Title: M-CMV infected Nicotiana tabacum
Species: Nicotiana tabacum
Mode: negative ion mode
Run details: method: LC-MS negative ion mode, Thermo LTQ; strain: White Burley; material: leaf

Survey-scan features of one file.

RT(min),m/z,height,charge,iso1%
5.37,711.7,2.3e3,-,-
5.37,806.6,1.8e3,-,-
5.37,887.5,1.6e3,-,-
5.37,643.6,1.5e3,-,-
5.37,275.3,1.4e3,-,-
5.37,955.5,1.4e3,-,-
5.37,363.5,1.2e3,-,-
5.37,985.4,9.9e2,-,-
5.37,272.3,8.2e2,-,-
5.37,969.2,3.2e3,-,-
5.37,846.5,1.8e3,1,67
5.37,769.6,1.7e3,-,-
5.37,985.7,1.4e3,-,-
5.37,553.3,1.3e3,-,-
5.37,435.5,1.2e3,-,-
5.37,729.8,1.2e3,-,-
5.37,749.6,1.1e3,-,-
5.37,962.3,9.0e2,-,-
5.37,974.8,8.7e2,-,-
5.38,983.1,3.9e3,-,-
5.38,601.3,2.9e3,-,-
5.38,338.5,2.7e3,-,-
5.38,627.6,2.7e3,-,-
5.38,700.7,2.6e3,-,-
5.38,351.2,2.3e3,-,-
5.38,380.6,1.6e3,-,-
5.38,585.6,1.5e3,-,-
5.38,498.4,1.1e3,-,-
5.39,809.7,2.9e3,-,-
5.39,699.7,2.8e3,-,-
5.39,841.7,2.4e3,1,75
5.39,600.5,2.3e3,-,-
5.39,962.8,1.9e3,-,-
5.39,889.6,1.8e3,-,-
5.39,381.5,1.6e3,-,-
5.39,615.5,1.5e3,-,-
5.39,539.5,1.5e3,-,-
5.39,610.7,1.3e3,-,-
5.39,174.1,9.0e2,-,-
5.39,396.5,3.1e3,-,-
5.39,755.5,1.8e3,-,-
5.39,437.2,1.4e3,-,-
5.39,563.6,9.7e2,-,-
5.40,717.0,2.9e3,-,-
5.40,393.2,2.4e3,-,-
5.40,497.5,1.9e3,-,-
5.40,857.6,1.7e3,-,-
5.40,407.7,1.5e3,-,-
5.40,781.2,1.4e3,-,-
5.40,986.4,1.0e3,-,-
5.40,611.5,1.0e3,-,-
5.40,451.5,1.0e3,-,-
5.40,529.2,8.8e2,-,-
5.40,610.4,8.7e2,-,-
5.41,376.2,4.2e3,-,-
5.41,409.2,3.6e3,1,39
5.41,457.5,2.5e3,-,-
5.41,681.7,2.2e3,-,-
5.41,608.9,2.1e3,-,-
5.41,972.5,2.1e3,-,-
5.41,690.8,1.9e3,-,-
5.41,596.6,1.9e3,-,-
5.41,366.6,1.7e3,-,-
5.41,766.7,1.5e3,-,-
5.41,607.1,1.4e3,-,-
5.41,626.8,1.4e3,-,-
5.41,425.5,1.2e3,-,-
5.41,810.7,1.1e3,-,-
5.41,370.4,9.5e2,-,-
5.41,872.0,9.1e2,-,-
5.41,850.6,8.8e2,-,-
5.41,132.1,8.3e2,-,-
5.41,288.3,4.3e3,-,-
5.41,659.0,3.2e3,-,-
5.41,394.7,3.1e3,-,-
5.41,770.9,2.7e3,1,69
5.41,967.5,2.7e3,-,-
5.41,770.1,2.6e3,-,-
5.41,377.3,2.2e3,-,-
5.41,807.7,2.1e3,-,-
5.41,672.7,2.1e3,-,-
5.41,361.4,1.9e3,-,-
5.41,728.5,1.9e3,-,-
5.41,861.5,1.4e3,-,-
5.41,342.5,1.3e3,-,-
5.41,876.8,1.3e3,-,-
5.41,364.8,6.9e2,-,-
5.42,624.6,2.1e3,-,-
5.42,412.9,1.9e3,-,-
5.42,651.9,1.5e3,-,-
5.42,521.7,1.0e3,-,-
5.43,476.6,4.7e3,-,-
5.43,663.4,4.0e3,-,-
5.43,374.5,2.3e3,-,-
5.43,971.6,2.2e3,-,-
5.43,461.5,1.6e3,-,-
5.43,848.7,1.1e3,-,-
5.44,707.6,3.8e3,-,-
5.44,144.2,2.6e3,-,-
5.44,460.6,2.4e3,-,-
5.44,350.6,2.4e3,-,-
5.44,823.7,2.3e3,-,-
5.44,738.9,2.2e3,1,73
5.44,969.8,2.2e3,1,63
5.44,963.5,2.2e3,-,-
5.44,955.0,2.1e3,-,-
5.44,767.8,2.0e3,-,-
5.44,836.8,1.9e3,-,-
5.44,335.4,1.8e3,-,-
5.44,995.1,1.8e3,-,-
5.44,416.4,1.0e3,-,-
5.44,217.2,8.3e2,-,-
5.44,212.3,8.2e2,-,-
5.45,595.5,5.0e3,-,-
5.45,172.3,2.4e3,-,-
5.45,520.5,2.3e3,-,-
5.45,968.5,1.5e3,-,-
5.45,815.8,1.5e3,-,-
5.45,516.4,1.4e3,-,-
5.45,493.4,9.5e2,-,-
5.45,919.3,6.1e2,-,-
5.45,455.4,3.8e3,1,42
5.45,407.5,2.8e3,-,-
5.45,358.7,2.5e3,-,-
5.45,695.7,2.5e3,1,58
5.45,983.5,2.4e3,-,-
5.45,268.8,1.4e3,-,-
5.45,705.8,1.4e3,-,-
5.45,829.6,9.7e2,-,-
5.46,262.4,4.6e3,-,-
5.46,263.3,1.7e3,-,-
5.46,498.8,1.5e3,-,-
5.46,211.2,1.2e3,-,-
5.46,85.0,1.2e3,-,-
5.46,629.2,1.1e3,-,-
5.46,944.4,1.0e3,-,-
5.47,952.6,3.1e3,1,74
5.47,296.4,2.3e3,-,-
5.47,862.3,2.2e3,-,-
5.47,226.2,2.2e3,-,-
5.47,962.3,2.0e3,-,-
5.47,209.3,9.1e2,-,-
5.47,746.9,3.2e3,-,-
5.47,837.5,2.3e3,-,-
5.47,303.4,2.2e3,-,-
5.47,960.5,1.7e3,-,-
5.47,890.5,1.4e3,-,-
5.47,564.6,1.3e3,-,-
5.47,439.6,9.2e2,-,-
5.48,400.5,4.9e3,-,-
5.48,395.3,4.6e3,-,-
5.48,981.4,4.3e3,-,-
5.48,627.3,3.3e3,-,-
5.48,300.4,3.1e3,-,-
5.48,734.0,2.6e3,-,-
5.48,766.9,2.1e3,-,-
5.48,808.7,1.8e3,-,-
5.48,984.4,1.7e3,-,-
5.48,768.8,1.6e3,-,-
5.48,978.4,1.6e3,-,-
5.48,992.6,1.5e3,1,53
5.48,650.1,1.5e3,-,-
5.48,130.0,1.4e3,-,-
5.48,803.6,1.3e3,-,-
5.48,449.5,1.3e3,-,-
5.48,651.3,1.1e3,-,-
5.49,858.0,3.8e3,-,-
5.49,698.7,2.3e3,-,-
5.49,966.6,2.2e3,-,-
5.49,625.1,1.9e3,-,-
5.49,226.6,1.8e3,-,-
5.49,246.3,1.6e3,-,-
5.49,614.5,1.6e3,-,-
5.49,553.5,1.2e3,-,-
5.49,725.8,1.0e3,-,-
5.49,864.3,8.4e2,-,-
5.50,843.7,4.4e3,1,59
5.50,951.6,3.6e3,-,-
5.50,959.5,2.4e3,-,-
5.50,830.4,1.8e3,-,-
5.50,398.9,1.5e3,-,-
5.50,471.5,1.4e3,-,-
5.50,982.3,3.6e3,-,-
5.50,626.4,2.3e3,-,-
5.50,292.4,2.3e3,-,-
5.50,259.3,1.8e3,-,-
5.50,644.5,1.7e3,-,-
5.50,963.8,1.6e3,-,-
5.50,599.5,1.5e3,-,-
5.50,264.3,1.5e3,-,-
5.50,535.8,1.4e3,-,-
5.50,919.8,1.1e3,-,-
5.51,758.4,3.7e3,-,-
5.51,635.9,3.4e3,-,-
5.51,328.7,2.4e3,-,-
5.51,546.8,1.8e3,-,-
5.51,801.4,1.6e3,-,-
5.51,547.6,1.6e3,-,-
5.51,370.5,1.4e3,-,-
5.51,736.8,1.4e3,-,-
